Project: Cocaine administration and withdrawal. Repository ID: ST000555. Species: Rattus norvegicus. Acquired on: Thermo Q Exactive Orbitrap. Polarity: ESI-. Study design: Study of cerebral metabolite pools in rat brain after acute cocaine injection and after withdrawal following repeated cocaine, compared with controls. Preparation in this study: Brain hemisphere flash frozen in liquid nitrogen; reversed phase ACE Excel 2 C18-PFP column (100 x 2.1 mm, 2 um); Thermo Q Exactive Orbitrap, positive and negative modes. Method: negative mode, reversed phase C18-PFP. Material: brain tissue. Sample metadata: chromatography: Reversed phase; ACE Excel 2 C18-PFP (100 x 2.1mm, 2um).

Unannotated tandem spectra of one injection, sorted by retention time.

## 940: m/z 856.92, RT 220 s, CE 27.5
693.56 ... 322 | 716.79 ... 1359 | 717.59 ... 662 | 746.57 ... 492 | 792.85 ... 2593 | 793.59 ... 330 | 797.04 ... 9999 | 797.75 ... 1999 | 801.36 ... 980 | 802.09 ... 1882 |
837.44 ... 517 | 839.92 ... 583 | 840.69 ... 720 | 843.77 ... 491

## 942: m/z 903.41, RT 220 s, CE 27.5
414.26 ... 1445 | 448.18 ... 1199 | 454.36 ... 2719 | 470.27 ... 1850 | 505.33 ... 4045 | 506.26 ... 1212 | 562.28 ... 4333 | 563.41 ... 1184 | 567.32 ... 2654 | 584.23 ... 1538 |
619.33 ... 5839 | 620.38 ... 1723 | 641.37 ... 1919 | 732.41 ... 3977 | 733.44 ... 1094 | 738.33 ... 1111 | 754.39 ... 5039 | 755.25 ... 3586 | 789.42 ... 2080 | 790.56 ... 1611 |
885.40 ... 9999 | 886.42 ... 4184

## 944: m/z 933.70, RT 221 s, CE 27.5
539.29 ... 562 | 591.33 ... 1012 | 619.27 ... 405 | 637.15 ... 545 | 645.96 ... 514 | 672.68 ... 336 | 674.63 ... 442 | 681.59 ... 4392 | 682.40 ... 653 | 683.02 ... 334 |
701.16 ... 1007 | 709.89 ... 9999 | 710.64 ... 6889 | 758.67 ... 1755 | 767.42 ... 572 | 768.15 ... 867 | 833.74 ... 1357 | 834.74 ... 423 | 856.43 ... 626 | 916.22 ... 724 |
924.71 ... 1622 | 925.69 ... 344

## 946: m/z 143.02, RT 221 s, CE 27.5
98.07 ... 50 | 99.12 ... 120 | 125.10 ... 155 | 143.00 ... 9999

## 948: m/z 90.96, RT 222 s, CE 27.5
58.94 ... 503 | 70.96 ... 664 | 88.99 ... 420 | 90.94 ... 9999

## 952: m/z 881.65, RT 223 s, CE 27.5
656.42 ... 346 | 792.52 ... 1277 | 793.28 ... 1114 | 817.23 ... 726 | 821.88 ... 4130 | 822.68 ... 928 | 826.38 ... 1582 | 843.30 ... 1197 | 848.27 ... 9999 | 849.26 ... 307 |
871.05 ... 490

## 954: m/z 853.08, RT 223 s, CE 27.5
516.77 ... 384 | 693.84 ... 310 | 699.59 ... 481 | 708.52 ... 770 | 709.47 ... 698 | 764.52 ... 365 | 766.72 ... 334 | 775.71 ... 1496 | 776.54 ... 327 | 793.06 ... 1852 |
797.59 ... 2793 | 798.39 ... 842 | 810.54 ... 1269 | 814.93 ... 2988 | 819.60 ... 9999 | 820.46 ... 1060 | 837.94 ... 311

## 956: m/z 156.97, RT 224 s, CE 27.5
70.93 ... 66 | 100.96 ... 69 | 110.95 ... 230 | 111.92 ... 80 | 112.98 ... 595 | 114.02 ... 68 | 126.94 ... 83 | 128.05 ... 63 | 138.04 ... 122 | 138.96 ... 251 |
157.06 ... 9999

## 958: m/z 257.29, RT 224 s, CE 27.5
195.10 ... 4770 | 196.22 ... 650 | 239.09 ... 9999 | 240.20 ... 1326

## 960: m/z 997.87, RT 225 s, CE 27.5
710.28 ... 1042 | 719.45 ... 2064 | 720.48 ... 722 | 736.80 ... 783 | 738.31 ... 1139 | 739.12 ... 557 | 745.66 ... 6503 | 746.54 ... 931 | 765.20 ... 2242 | 766.21 ... 853 |
773.83 ... 9999 | 774.59 ... 9540 | 823.30 ... 846 | 831.64 ... 1799 | 832.64 ... 569 | 897.59 ... 1282 | 898.27 ... 975 | 905.25 ... 718 | 960.27 ... 794 | 966.68 ... 898 |
979.67 ... 902 | 988.66 ... 1971

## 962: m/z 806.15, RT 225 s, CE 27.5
783.67 ... 534 | 786.13 ... 855 | 790.06 ... 378 | 790.68 ... 9999 | 791.99 ... 310 | 794.44 ... 565

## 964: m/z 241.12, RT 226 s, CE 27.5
198.03 ... 9999 | 199.08 ... 1688 | 225.02 ... 357
